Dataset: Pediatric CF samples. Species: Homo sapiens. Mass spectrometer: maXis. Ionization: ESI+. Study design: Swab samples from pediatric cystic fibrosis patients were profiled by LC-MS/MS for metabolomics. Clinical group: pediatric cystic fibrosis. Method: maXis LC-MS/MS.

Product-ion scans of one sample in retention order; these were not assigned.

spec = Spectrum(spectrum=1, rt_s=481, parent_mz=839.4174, mass_to_charge=[149.0556,171.1009,175.1100,235.0973,274.1794,289.1911,365.1361,366.1349,395.1999,452.2250,497.2703,498.2725,499.2818,819.5510], rel_int=[4,7,4,4,4,5,26,9,4,4,100,34,6,5])

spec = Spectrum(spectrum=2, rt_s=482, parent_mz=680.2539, mass_to_charge=[133.0824,177.1094,337.1035,338.1040,339.1052,365.1337,366.1359,367.1405,615.4280,616.4242,631.3871,632.3919,677.4753,678.4838], rel_int=[1,2,45,7,2,100,22,5,3,1,3,1,4,3])

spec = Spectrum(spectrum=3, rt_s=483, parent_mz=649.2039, mass_to_charge=[133.0823,149.0566,163.0748,337.1026,338.1054,339.2095,365.1315,646.2112,647.4358,649.2025], rel_int=[2,6,1,100,16,1,3,1,3,16])

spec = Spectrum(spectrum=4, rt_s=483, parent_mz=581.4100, mass_to_charge=[89.0563,133.0819,141.1579,177.1110,221.1233,233.1439,265.1675,283.1740,329.2996,337.1056,371.2251,567.4403,575.3630,579.3528], rel_int=[15,100,14,50,14,15,18,28,18,35,60,84,16,24])

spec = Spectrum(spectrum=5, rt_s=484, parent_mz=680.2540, mass_to_charge=[107.0824,243.0947,337.1022,338.1063,339.1049,355.2765,365.1341,366.1369,367.1395,637.4098,677.2485,677.4808,678.4822], rel_int=[1,2,48,11,2,1,100,23,3,1,1,10,4])

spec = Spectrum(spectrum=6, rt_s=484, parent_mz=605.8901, mass_to_charge=[105.0322,124.9972,133.0839,163.0728,195.0964,221.1357,261.1089,300.1434,337.0992,365.1339,366.1449,369.3278,597.3930,603.3824], rel_int=[13,9,21,100,9,8,40,9,16,100,14,8,9,22])

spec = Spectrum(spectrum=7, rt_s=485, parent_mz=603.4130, mass_to_charge=[85.0963,133.0819,163.0731,203.0441,261.1064,365.1345,366.1389,477.2087,565.2601,594.9225,597.3727,601.3260,601.4077,603.4050], rel_int=[9,20,31,7,37,100,17,8,8,8,13,8,58,20])

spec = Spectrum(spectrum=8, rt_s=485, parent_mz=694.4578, mass_to_charge=[124.9999,151.0137,173.1164,175.1383,184.0691,293.2081,321.2481,333.2961,337.1057,355.2801,381.1066,407.1743,691.4552,694.4630], rel_int=[10,10,9,10,100,10,9,9,20,72,12,9,25,37])

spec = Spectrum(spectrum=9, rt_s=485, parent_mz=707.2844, mass_to_charge=[89.0535,163.0692,337.1053,365.1339,366.1370,393.2243,395.2353,397.1981,407.1823,409.2819,526.4152,529.4429,704.3414,704.4105], rel_int=[3,4,3,100,12,6,4,5,5,3,4,3,4,3])

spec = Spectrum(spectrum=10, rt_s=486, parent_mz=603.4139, mass_to_charge=[133.0834,163.0756,166.0873,169.0246,177.1099,233.1772,261.1055,337.1012,365.1344,366.1401,521.2376,527.3054,601.3772,601.4144], rel_int=[10,8,6,11,10,6,27,13,100,18,6,10,10,16])

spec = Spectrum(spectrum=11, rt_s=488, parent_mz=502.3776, mass_to_charge=[95.0427,109.0972,147.1212,153.1203,246.0893,259.1735,261.1084,273.1770,313.2197,366.1321,485.3281,499.3720,500.3782,502.3784], rel_int=[3,3,3,3,3,3,5,10,3,3,5,30,20,100])

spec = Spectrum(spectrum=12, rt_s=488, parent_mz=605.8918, mass_to_charge=[163.0733,169.0239,177.1121,233.1749,325.2098,337.0982,365.1354,366.1386,395.3755,527.8132,597.3945,603.3535,603.4174,604.3433], rel_int=[33,15,16,14,12,28,100,48,18,14,14,13,18,15])

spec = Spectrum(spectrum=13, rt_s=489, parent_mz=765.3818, mass_to_charge=[337.1024,338.1074,395.2039,449.2460,451.2649,452.2668,453.2738], rel_int=[19,4,1,1,100,23,3])

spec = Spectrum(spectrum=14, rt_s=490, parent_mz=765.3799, mass_to_charge=[337.1022,338.1059,395.2059,451.2643,452.2673,453.2703], rel_int=[31,5,1,100,26,3])

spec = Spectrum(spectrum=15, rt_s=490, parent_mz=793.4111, mass_to_charge=[337.1033,365.1335,366.1387,369.2909,451.2650,452.2660,453.2643,477.2436,479.2656,635.3845,775.5329,776.5318,789.4456,791.4868], rel_int=[4,49,13,4,100,19,5,3,3,3,4,4,2,3])

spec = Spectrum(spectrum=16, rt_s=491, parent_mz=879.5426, mass_to_charge=[149.0557,247.2010,273.2410,451.2631,451.3236,452.2647,453.2714,519.3359,521.3418,567.3267,863.5766,864.5956,865.6125,876.5792], rel_int=[3,2,3,100,4,25,5,2,2,2,15,3,3,3])

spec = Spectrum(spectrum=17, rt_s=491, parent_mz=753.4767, mass_to_charge=[193.1183,201.0326,235.1423,275.1619,277.1963,325.1997,326.1991,337.0966,345.1695,437.1912,451.2645,452.2622,751.3901,753.4829], rel_int=[8,12,7,8,7,51,15,7,7,24,100,8,8,59])

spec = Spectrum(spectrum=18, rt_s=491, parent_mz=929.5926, mass_to_charge=[337.1063,451.2592,452.2656,453.2593,487.2463,499.3743,500.3810,523.0635,533.0051,587.2849,908.5946,908.6484,927.4561,929.5928], rel_int=[10,7,6,8,6,20,15,6,6,7,6,7,77,100])

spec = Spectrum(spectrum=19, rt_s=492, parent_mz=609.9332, mass_to_charge=[87.0400,115.0740,117.0836,175.1308,176.1346,186.1223,215.1442,233.1705,251.1835,291.2121,395.3672,396.3631,447.2841,608.3682], rel_int=[23,24,65,100,22,25,33,95,20,49,99,24,25,72])

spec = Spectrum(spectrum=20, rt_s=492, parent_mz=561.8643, mass_to_charge=[133.0796,145.0981,195.1195,213.0508,257.0702,261.1043,262.1106,269.1376,325.2010,337.0995,543.2392,553.8673,554.3558,559.3812], rel_int=[12,12,15,13,12,44,13,17,100,13,13,11,16,24])

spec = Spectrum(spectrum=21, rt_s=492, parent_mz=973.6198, mass_to_charge=[129.0664,223.0893,329.2415,487.2237,504.4658,529.2553,615.4231,624.5424,771.7082,951.6494,952.6453,953.6352,970.4511,973.6185], rel_int=[11,6,9,6,8,8,8,7,7,7,18,12,7,100])

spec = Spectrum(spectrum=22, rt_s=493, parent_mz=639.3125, mass_to_charge=[93.0861,105.0265,125.0920,163.0756,167.1426,199.0882,325.1966,326.2064,327.2039,337.1034,338.1065,339.1152,428.7445,637.4264], rel_int=[4,4,3,5,4,4,100,15,4,96,21,3,3,45])

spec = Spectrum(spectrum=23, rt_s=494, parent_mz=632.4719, mass_to_charge=[133.0848,145.0821,175.0731,325.1985,327.2153,333.2792,339.1402,365.1320,489.3344,600.3896,613.4062,614.4174,630.3981,630.8768], rel_int=[21,45,22,22,22,100,27,23,25,23,34,39,56,21])

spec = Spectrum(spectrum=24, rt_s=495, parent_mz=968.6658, mass_to_charge=[133.0799,141.1581,217.0801,273.2398,301.1107,372.2015,424.2528,481.5811,617.3626,761.5402,951.6386,952.6400,952.7466,953.6492], rel_int=[12,22,9,12,12,8,8,8,8,9,100,54,10,15])

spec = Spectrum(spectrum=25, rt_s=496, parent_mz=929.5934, mass_to_charge=[188.0947,235.1312,253.1474,261.1021,271.1519,337.1050,338.1067,411.3590,412.3786,533.3740,567.3007,908.6038,927.4664,929.5886], rel_int=[5,5,8,5,8,47,12,12,5,5,5,6,21,100])

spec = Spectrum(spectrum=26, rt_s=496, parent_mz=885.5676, mass_to_charge=[133.0824,227.1242,406.2181,423.2111,450.0656,459.5525,515.9088,524.5538,538.3400,586.7406,706.0604,865.5844,883.5412,885.5696], rel_int=[7,6,5,4,4,5,4,4,4,4,4,4,4,100])

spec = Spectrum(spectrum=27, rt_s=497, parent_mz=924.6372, mass_to_charge=[177.1102,185.1858,229.2142,337.1001,411.3709,431.1803,442.2541,503.2975,573.3415,907.6086,908.6116,921.5453,922.0089,923.0138], rel_int=[3,2,2,12,2,2,2,3,2,16,9,3,100,25])

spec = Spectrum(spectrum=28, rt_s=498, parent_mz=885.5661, mass_to_charge=[149.0537,211.1312,227.1270,291.2249,337.1017,357.2302,367.1176,378.6788,399.2327,514.3823,535.3470,577.3869,864.5956,885.5637], rel_int=[5,4,4,5,5,5,6,5,4,4,4,6,10,100])

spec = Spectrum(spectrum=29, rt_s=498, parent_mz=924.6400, mass_to_charge=[185.1813,221.1389,229.2085,273.2365,337.1034,355.1945,420.9196,489.2773,907.6067,908.6225,921.5839,922.0099,922.1388,923.0120], rel_int=[2,2,4,3,4,2,2,2,23,7,3,100,2,30])

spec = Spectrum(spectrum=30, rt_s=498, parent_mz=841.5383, mass_to_charge=[164.9149,175.0979,365.1194,411.1332,411.3615,429.3714,499.1918,523.2808,525.2755,527.2863,781.4114,820.5551,839.5378,841.5442], rel_int=[7,7,6,6,13,5,5,7,6,7,10,9,5,100])

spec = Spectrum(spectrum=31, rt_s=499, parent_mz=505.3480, mass_to_charge=[95.0806,124.9962,157.0098,217.1920,227.1333,337.1581,377.1895,469.2099,492.2934,502.3814,503.2679,503.3570,503.3886,505.3469], rel_int=[3,9,3,3,3,5,3,3,3,11,3,3,3,100])

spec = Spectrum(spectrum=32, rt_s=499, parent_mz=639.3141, mass_to_charge=[89.0501,93.0689,163.0683,166.1609,173.1235,292.2257,325.1968,325.2722,326.2032,337.1026,338.1051,636.3616,637.3401,637.4247], rel_int=[3,4,5,4,3,4,100,6,18,74,14,4,3,12])

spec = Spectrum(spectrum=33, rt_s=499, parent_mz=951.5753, mass_to_charge=[163.0735,227.1221,337.1040,365.1375,435.4410,479.2628,490.2579,496.2674,497.2563,499.3858,600.3162,660.3151,947.6454,951.5769], rel_int=[7,6,7,9,7,9,6,6,10,5,6,7,7,100])

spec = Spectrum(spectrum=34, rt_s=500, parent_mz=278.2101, mass_to_charge=[105.0253,122.0911,131.0848,134.0575,148.8970,149.0181,150.0512,151.0591,152.0589,166.0810,179.0846,201.0461], rel_int=[2,3,3,18,3,3,23,100,7,16,2,2])

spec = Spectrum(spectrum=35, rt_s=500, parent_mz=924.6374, mass_to_charge=[133.0827,141.1588,169.0211,229.2086,271.1439,273.2387,301.0966,337.0993,503.2991,907.6151,908.6180,909.6332,922.0093,923.0104], rel_int=[4,3,2,3,2,2,2,5,5,22,8,3,100,24])

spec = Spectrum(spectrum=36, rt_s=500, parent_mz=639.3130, mass_to_charge=[275.1982,297.1589,300.2897,325.1955,326.1989,337.1032,338.1073,359.2364,365.1324,395.3678,411.3659,521.2534,521.2772,637.4451], rel_int=[4,3,4,100,20,88,21,4,4,3,5,4,4,6])

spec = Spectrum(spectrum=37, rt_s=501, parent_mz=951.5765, mass_to_charge=[163.0714,227.1346,337.1658,337.2528,386.3038,479.2630,495.2604,498.2725,505.2115,513.2734,536.2654,789.3557,947.4409,951.5812], rel_int=[5,4,4,4,5,10,6,5,6,4,5,4,5,100])

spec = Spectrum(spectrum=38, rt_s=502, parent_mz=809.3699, mass_to_charge=[123.1131,137.0981,175.0760,184.0701,282.1150,337.1017,338.1037,365.1259,494.1931,495.2555,495.3374,496.2544,497.2629,805.5503], rel_int=[1,1,1,2,1,12,3,2,1,100,2,24,3,1])

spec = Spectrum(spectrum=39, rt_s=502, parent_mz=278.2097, mass_to_charge=[98.9652,106.0600,134.0552,149.0212,150.0497,151.0592,152.0641,166.0814,169.0192,239.1742,278.2096], rel_int=[6,5,10,8,13,100,4,39,5,6,4])

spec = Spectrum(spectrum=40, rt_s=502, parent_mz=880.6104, mass_to_charge=[117.0852,141.1631,185.1904,227.1234,229.2103,257.0793,273.2369,275.1961,503.2926,775.5410,863.5805,864.5873,865.6005,878.5576], rel_int=[14,16,15,15,16,12,11,14,19,14,100,45,12,15])

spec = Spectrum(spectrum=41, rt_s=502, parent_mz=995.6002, mass_to_charge=[275.1411,399.4201,437.2185,453.3342,455.2737,470.9167,493.0776,495.2607,594.0825,615.4228,617.3854,630.5529,651.3357,995.6066], rel_int=[10,9,8,10,9,8,11,10,9,9,8,9,10,100])

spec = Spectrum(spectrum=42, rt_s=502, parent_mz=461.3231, mass_to_charge=[107.0839,117.0875,123.1143,145.0991,158.1051,171.0605,188.1165,193.0445,199.1452,293.1319,379.3213,443.3449,458.3481,461.3217], rel_int=[7,6,8,6,8,5,5,5,6,7,7,6,12,100])

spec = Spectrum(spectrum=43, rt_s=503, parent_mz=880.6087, mass_to_charge=[83.0821,133.0829,155.1019,185.1851,230.2199,257.1824,273.2401,365.1369,503.2959,547.3264,615.4255,863.5839,864.5880,865.5859], rel_int=[16,24,15,25,14,17,14,18,22,15,21,100,77,13])

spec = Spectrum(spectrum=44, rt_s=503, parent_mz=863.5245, mass_to_charge=[89.0536,105.0330,133.1431,192.1046,213.7967,257.1469,293.2014,368.3104,475.2278,521.8423,532.8268,551.2897,663.6093,863.5201], rel_int=[6,5,4,4,4,4,5,4,4,5,4,5,5,100])

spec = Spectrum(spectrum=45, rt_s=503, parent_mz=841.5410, mass_to_charge=[149.0574,258.1454,278.7579,365.1285,367.1107,425.2151,495.2546,496.2595,497.2698,498.2718,527.2759,528.2843,781.4006,841.5372], rel_int=[6,6,5,10,8,7,24,17,48,12,22,7,6,100])

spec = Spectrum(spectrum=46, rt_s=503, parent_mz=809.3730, mass_to_charge=[139.0913,263.1276,337.1028,365.1273,365.1902,393.1812,439.1905,495.2571,496.2581,497.2690,633.8652,805.5009,806.5307,807.0220], rel_int=[5,5,43,5,6,6,8,100,33,20,5,6,6,5])

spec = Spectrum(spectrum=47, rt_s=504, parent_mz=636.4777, mass_to_charge=[117.0860,135.0961,149.0559,157.1186,175.1309,233.1722,291.2175,325.1971,326.2027,337.1021,389.2546,395.3597,407.3031,633.4553], rel_int=[26,7,8,16,31,13,10,85,7,100,13,12,12,8])

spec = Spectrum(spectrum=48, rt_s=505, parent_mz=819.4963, mass_to_charge=[89.0609,108.0877,149.0543,177.1082,226.9484,291.2211,295.1529,331.1748,389.2477,444.7227,449.2218,763.4922,817.4538,819.4952], rel_int=[4,4,7,6,4,4,4,4,4,4,5,5,6,100])

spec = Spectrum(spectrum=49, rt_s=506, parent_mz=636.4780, mass_to_charge=[117.0849,145.0815,175.1291,233.1717,244.1621,291.2134,313.1985,325.1954,331.2426,337.1033,338.1046,407.3141,505.3302,634.4775], rel_int=[22,7,32,39,6,14,8,96,7,100,11,6,6,6])

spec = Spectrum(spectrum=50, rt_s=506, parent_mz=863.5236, mass_to_charge=[125.0924,133.0831,151.0713,197.1792,211.1128,299.2911,301.1681,337.0966,352.8625,404.8206,549.3010,679.2898,861.5474,863.5237], rel_int=[4,7,4,4,4,5,4,6,4,4,5,4,5,100])

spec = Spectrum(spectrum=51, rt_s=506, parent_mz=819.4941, mass_to_charge=[337.0963,359.8593,365.1352,366.1967,385.2958,477.3308,478.3450,509.3114,582.2808,636.5872,816.5160,817.5065,817.5688,819.4954], rel_int=[5,6,13,5,4,5,6,5,4,4,6,5,5,100])

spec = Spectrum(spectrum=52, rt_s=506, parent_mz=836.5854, mass_to_charge=[133.0832,185.1840,229.2161,273.2372,337.1018,365.1344,393.1856,495.2522,496.2479,497.2334,523.2888,819.5588,820.5651,821.5565], rel_int=[15,13,25,22,22,79,14,52,14,15,54,100,30,19])

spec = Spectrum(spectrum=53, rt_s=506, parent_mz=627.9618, mass_to_charge=[109.0928,117.0866,175.1287,213.1248,215.1562,233.1865,271.2558,325.1960,326.1993,337.0999,393.3480,429.3679,505.3272,625.4409], rel_int=[17,19,48,13,11,13,15,100,16,25,15,17,13,14])

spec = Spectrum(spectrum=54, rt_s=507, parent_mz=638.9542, mass_to_charge=[117.0875,175.1301,176.1322,186.1216,233.1759,291.2154,325.1953,326.1979,331.2108,337.1021,338.1105,389.2491,395.3679,505.3370], rel_int=[10,27,9,8,23,15,100,11,7,79,16,11,7,8])

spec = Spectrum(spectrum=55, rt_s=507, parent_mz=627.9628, mass_to_charge=[115.0688,117.0863,157.1171,175.1289,177.1100,233.1733,311.2524,325.1972,326.1976,369.2395,411.3627,610.3959,621.4137,625.4312], rel_int=[10,34,20,24,8,11,11,100,12,8,9,9,16,8])

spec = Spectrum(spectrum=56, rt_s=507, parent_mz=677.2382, mass_to_charge=[149.0550,158.0764,163.0725,164.0730,337.1019,338.1066,365.1337,366.1360,496.3957,512.4285,513.4317,514.4034,515.4158,677.2375], rel_int=[2,4,4,2,48,7,100,11,2,4,3,7,4,19])

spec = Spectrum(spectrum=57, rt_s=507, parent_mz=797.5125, mass_to_charge=[115.0660,133.0840,217.1021,233.0697,262.2446,323.0857,337.0985,449.3014,460.2744,463.2462,483.3837,495.2512,776.5452,797.5164], rel_int=[8,8,7,6,14,8,7,8,6,6,12,6,12,100])

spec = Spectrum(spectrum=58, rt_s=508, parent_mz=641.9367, mass_to_charge=[117.0863,175.1304,186.1180,233.1751,291.2085,325.1984,326.2029,331.2015,337.1038,338.1070,447.2869,448.2993,621.4247,641.9361], rel_int=[16,17,10,16,10,100,13,9,72,27,12,10,11,56])

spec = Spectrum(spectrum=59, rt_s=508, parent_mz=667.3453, mass_to_charge=[281.2505,309.2823,325.1542,325.1966,326.1946,337.1010,351.2160,353.0698,365.1330,366.1371,401.2805,445.3130,664.4227,665.4370], rel_int=[8,8,8,71,12,23,9,7,100,27,7,9,9,61])

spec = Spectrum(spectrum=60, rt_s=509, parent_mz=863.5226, mass_to_charge=[133.0819,165.0932,177.1069,295.2289,413.2129,480.1925,535.2482,549.3124,565.3402,598.2692,601.3011,601.3440,861.5602,863.5217], rel_int=[7,4,5,4,4,4,5,8,5,4,6,6,8,100])

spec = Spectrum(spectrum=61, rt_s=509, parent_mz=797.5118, mass_to_charge=[106.0747,217.0972,325.1956,337.0970,396.3423,419.2106,445.3121,481.2521,489.3542,600.5665,601.3020,776.5743,795.4940,797.5116], rel_int=[4,6,8,5,4,5,4,5,4,4,4,5,4,100])

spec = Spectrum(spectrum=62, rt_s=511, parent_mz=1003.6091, mass_to_charge=[117.0831,133.0813,177.1023,309.2756,425.2868,426.2873,427.2983,449.1873,505.2473,579.3274,581.3294,601.3101,602.3137,603.3242], rel_int=[2,3,2,4,39,7,6,3,3,5,2,100,27,6])

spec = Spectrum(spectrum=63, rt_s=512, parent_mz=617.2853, mass_to_charge=[145.0643,167.1719,181.0859,219.0935,279.1943,305.1709,345.2040,389.1539,411.3698,413.3679,561.2317,614.4320,615.4307,617.2869], rel_int=[10,9,9,10,9,16,12,11,12,11,9,22,36,100])

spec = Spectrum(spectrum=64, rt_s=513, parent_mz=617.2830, mass_to_charge=[87.0481,203.0081,203.0478,227.1301,253.1843,257.0757,303.1840,383.0732,459.2616,561.2429,614.4072,615.2807,615.4265,617.2844], rel_int=[6,8,11,9,7,6,7,6,19,7,7,7,35,100])

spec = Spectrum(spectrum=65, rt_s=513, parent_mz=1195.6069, mass_to_charge=[483.2799,579.3286,601.3084,602.3065,615.2866,615.4011,617.2828,617.3918,618.2885,619.2856,620.2823,623.2891,902.4237,925.0589], rel_int=[1,2,17,5,2,2,100,1,30,11,2,1,1,1])

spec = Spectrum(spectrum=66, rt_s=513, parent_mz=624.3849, mass_to_charge=[180.9855,198.9982,219.0007,234.9989,237.0498,244.9794,262.9926,263.9968,319.0636,325.1972,337.0605,393.1278,449.1946,523.2672], rel_int=[41,16,10,12,30,18,100,14,15,8,8,9,13,7])

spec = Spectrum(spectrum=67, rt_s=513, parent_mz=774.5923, mass_to_charge=[83.0824,87.0412,133.0797,141.1581,162.1035,177.1100,184.0726,339.1231,391.1485,397.3774,438.7754,601.3044,771.4663,772.4914], rel_int=[38,44,81,40,51,75,40,41,43,42,42,71,100,61])

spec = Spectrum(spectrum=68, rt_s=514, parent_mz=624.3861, mass_to_charge=[109.0954,180.9865,187.1262,234.9959,237.0510,262.9924,263.9974,281.0122,293.1109,319.0532,325.1978,402.2845,449.1887,621.4110], rel_int=[10,52,13,30,20,100,12,10,14,31,10,9,16,13])

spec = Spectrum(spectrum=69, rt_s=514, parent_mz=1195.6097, mass_to_charge=[207.0951,579.3320,580.3400,595.3165,599.4457,601.3177,602.3159,615.4244,617.2865,617.3820,618.2934,619.2839,620.2799,671.8217], rel_int=[3,6,4,3,3,16,8,3,100,7,44,9,7,4])

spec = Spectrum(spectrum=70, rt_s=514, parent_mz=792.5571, mass_to_charge=[165.0895,169.0253,184.0682,213.1114,337.1019,338.1060,459.2696,477.2195,481.2745,482.2775,503.3215,601.2995,775.5243,776.5283], rel_int=[2,5,2,3,26,5,3,3,100,11,2,6,9,4])

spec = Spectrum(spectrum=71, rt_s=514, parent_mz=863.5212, mass_to_charge=[161.1275,163.1167,235.1299,275.2002,277.2149,365.1357,427.9588,431.6516,540.4567,553.2598,601.3080,602.3077,861.5844,863.5209], rel_int=[3,3,4,3,3,5,4,5,3,3,6,3,4,100])

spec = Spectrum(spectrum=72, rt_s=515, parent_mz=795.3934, mass_to_charge=[133.0822,185.1903,217.1045,323.0779,337.1029,338.1097,479.2562,481.2767,482.2810,483.2841,483.3914,775.5283,776.5355,793.5369], rel_int=[4,5,4,4,55,14,22,100,21,4,6,14,11,5])

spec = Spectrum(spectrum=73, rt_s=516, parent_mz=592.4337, mass_to_charge=[180.9850,237.0471,262.9925,293.1100,319.0552,337.1074,349.1668,375.1164,393.1277,411.3637,449.1904,505.2566,523.2702,579.3259], rel_int=[38,43,99,53,64,26,20,45,44,39,100,74,34,54])

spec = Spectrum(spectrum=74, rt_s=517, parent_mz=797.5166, mass_to_charge=[262.2519,337.1006,367.1133,383.2348,401.2849,479.2527,480.2672,481.2748,481.3287,482.2812,483.3815,484.3846,601.3146,797.5178], rel_int=[10,34,8,6,6,8,14,62,7,31,20,8,9,100])

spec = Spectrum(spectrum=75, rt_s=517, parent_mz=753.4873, mass_to_charge=[209.1148,323.0787,337.1030,338.1045,367.1115,401.3058,435.2102,437.3112,439.2677,445.3236,607.3958,749.5013,751.5103,753.4942], rel_int=[8,9,10,10,9,9,14,8,8,8,7,8,8,100])

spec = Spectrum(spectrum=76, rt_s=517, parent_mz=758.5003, mass_to_charge=[121.0970,143.1009,184.0769,193.1175,283.2617,337.1016,397.3768,427.2482,445.2378,754.4812,755.5132,756.5323,756.5708,758.5057], rel_int=[9,5,8,6,9,9,6,8,28,15,8,6,6,100])

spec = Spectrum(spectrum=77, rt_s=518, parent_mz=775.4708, mass_to_charge=[184.0708,231.0826,251.1553,258.2326,259.2055,259.9121,300.2959,337.0938,365.1328,397.3806,435.2169,568.4240,773.4213,775.4710], rel_int=[10,6,6,7,8,6,6,8,7,6,15,6,10,100])

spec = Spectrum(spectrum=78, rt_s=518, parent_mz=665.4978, mass_to_charge=[115.0715,117.0872,175.1277,204.1487,233.1734,291.2161,292.2171,325.1925,337.1013,365.1311,366.1314,389.2505,484.4424,663.4513], rel_int=[17,41,66,19,37,20,20,47,17,100,20,20,32,33])

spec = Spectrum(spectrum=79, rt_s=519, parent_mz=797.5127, mass_to_charge=[195.1197,262.2476,280.2579,283.1690,337.1075,338.1148,365.1278,481.2729,482.2832,483.3753,484.3797,589.2981,618.5806,797.5153], rel_int=[7,14,6,6,15,6,6,45,18,14,6,8,6,100])

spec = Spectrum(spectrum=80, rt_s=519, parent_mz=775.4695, mass_to_charge=[119.0852,177.1036,184.0684,193.0867,227.1303,337.0954,349.2794,365.1345,366.1370,415.4173,435.2152,772.4542,772.5081,775.4680], rel_int=[6,7,12,7,5,5,5,12,13,5,21,7,5,100])

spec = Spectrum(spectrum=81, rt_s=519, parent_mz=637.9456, mass_to_charge=[115.0711,133.0824,185.1094,231.1605,233.1757,325.1956,326.2002,337.1042,338.1067,339.1128,387.2357,411.3587,585.4609,635.3961], rel_int=[24,7,6,7,6,100,12,88,13,7,7,8,6,6])

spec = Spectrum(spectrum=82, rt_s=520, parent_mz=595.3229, mass_to_charge=[89.0562,99.0014,133.0829,134.9823,162.9751,180.9853,198.9951,219.0052,234.9926,237.0482,262.9923,281.0017,365.1314,593.3328], rel_int=[12,12,10,11,13,100,30,11,13,10,90,15,11,11])

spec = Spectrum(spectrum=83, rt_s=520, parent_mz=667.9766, mass_to_charge=[87.0407,117.0869,157.1209,175.1305,186.1215,215.1414,233.1722,283.2607,291.2141,325.1920,326.2013,365.1322,665.4324,666.4334], rel_int=[28,93,21,100,39,23,83,97,35,26,23,83,52,48])

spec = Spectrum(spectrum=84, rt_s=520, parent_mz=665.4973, mass_to_charge=[117.0865,157.1168,175.1284,176.1312,233.1737,262.1941,291.2154,325.1969,337.1011,365.1356,366.1334,389.2527,465.3382,663.4330], rel_int=[55,23,100,22,71,20,24,52,28,83,27,23,19,30])

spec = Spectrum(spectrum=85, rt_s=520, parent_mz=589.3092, mass_to_charge=[112.0419,139.1393,172.0320,179.1042,181.0569,209.0542,265.1155,266.1224,295.1440,379.2136,397.2177,533.2441,587.4342,589.3047], rel_int=[11,12,11,11,18,100,31,11,15,12,25,14,12,38])

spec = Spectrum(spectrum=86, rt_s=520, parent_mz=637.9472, mass_to_charge=[115.0698,157.1219,214.1327,233.1691,283.2643,325.1972,326.2016,337.1022,395.3657,405.2701,409.2544,415.2487,635.4178,636.4435], rel_int=[14,10,7,6,9,75,10,100,7,6,6,7,10,7])

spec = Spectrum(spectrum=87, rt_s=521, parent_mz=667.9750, mass_to_charge=[117.0885,157.1190,175.1293,186.1219,233.1724,291.2121,325.1971,349.2538,365.1340,366.1401,447.2863,505.3439,665.4304,666.4362], rel_int=[62,28,85,31,100,46,45,30,94,28,23,21,60,32])

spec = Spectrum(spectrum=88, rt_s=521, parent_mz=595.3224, mass_to_charge=[89.0157,99.0013,117.0174,152.9882,155.0651,162.9760,169.0212,180.9848,185.1266,198.9969,236.0037,237.0531,262.9949,283.2589], rel_int=[13,26,12,15,24,21,11,100,12,19,13,17,24,17])

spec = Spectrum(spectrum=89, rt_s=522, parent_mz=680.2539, mass_to_charge=[97.1087,155.1468,184.0691,226.9462,278.2515,337.1031,338.1039,339.1083,365.1342,366.1386,367.1417,662.5942,676.5043,677.5220], rel_int=[1,1,1,1,1,35,11,2,100,21,3,2,1,1])

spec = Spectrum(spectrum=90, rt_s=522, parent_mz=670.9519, mass_to_charge=[117.0863,149.0558,186.1181,233.1707,244.1641,291.2155,313.1944,325.1930,365.1324,366.1349,389.2560,505.3250,621.4185,670.9558], rel_int=[27,9,21,25,11,20,13,12,25,11,10,15,11,100])

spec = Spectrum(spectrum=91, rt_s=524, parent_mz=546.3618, mass_to_charge=[177.0509,179.0672,195.0620,205.0480,207.0623,223.0571,224.0623,241.0669,251.0520,252.0562,269.0627,279.1203,307.1140,325.1258], rel_int=[23,18,12,13,21,63,8,14,100,15,25,15,10,12])
